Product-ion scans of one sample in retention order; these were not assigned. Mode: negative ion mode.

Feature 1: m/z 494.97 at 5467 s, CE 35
431.07 100

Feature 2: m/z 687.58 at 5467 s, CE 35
348.10 6
641.62 100
647.69 6
668.89 6
669.75 14

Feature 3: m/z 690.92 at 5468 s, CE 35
412.78 9
475.57 10
479.36 10
483.17 12
516.79 20
557.45 9
565.37 7
600.48 8
610.26 5
622.11 8
625.61 4
627.48 15
629.56 29
633.89 11
644.76 100
645.97 17
646.96 44
648.21 5
654.06 6
655.33 11
672.12 25
673.13 68
674.19 9
675.19 8
677.26 7
681.71 9

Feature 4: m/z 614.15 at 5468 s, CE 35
332.17 18
341.97 5
350.00 5
367.21 19
389.32 20
401.30 11
413.14 13
488.54 11
511.64 15
515.76 15
518.34 11
524.46 5
530.44 6
534.97 14
539.45 19
551.63 8
561.57 36
567.25 8
568.22 15
569.02 54
570.49 54
572.49 5
585.20 6
595.42 32
596.50 100
598.76 14
608.22 8

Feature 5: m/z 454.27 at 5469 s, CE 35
408.39 100
436.01 11

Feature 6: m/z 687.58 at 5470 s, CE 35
641.66 100
652.51 7
669.24 6
670.32 7
671.14 10
672.32 5
678.71 4

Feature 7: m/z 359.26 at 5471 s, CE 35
341.30 100
343.25 5

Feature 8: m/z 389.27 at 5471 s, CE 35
371.36 100
372.35 18
373.34 14

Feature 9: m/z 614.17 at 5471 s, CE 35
238.98 8
242.01 8
269.33 4
272.30 43
277.33 13
285.30 5
315.29 7
323.34 25
369.22 9
395.75 8
417.35 8
433.86 7
447.65 5
465.50 8
474.21 11
497.34 10
498.25 7
524.15 10
535.34 13
541.90 5
546.04 21
546.80 5
552.45 8
553.73 19
561.81 14
568.21 19
569.26 11
570.27 27
571.15 15
586.36 13
587.86 8
596.07 100
596.85 31
607.04 15
614.19 37

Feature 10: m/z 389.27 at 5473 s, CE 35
371.32 100
372.38 10
373.42 6

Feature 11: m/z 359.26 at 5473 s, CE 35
341.35 100
343.38 4

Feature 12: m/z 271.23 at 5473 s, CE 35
171.00 8
199.01 6
212.92 7
225.19 99
226.59 7
227.31 9
229.00 7
234.94 10
253.20 100
253.88 4

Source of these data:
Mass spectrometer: LTQ-FT (Thermo Fisher Scientific)
This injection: a blank or control run
Study: LC-MS analysis of parsley
Repository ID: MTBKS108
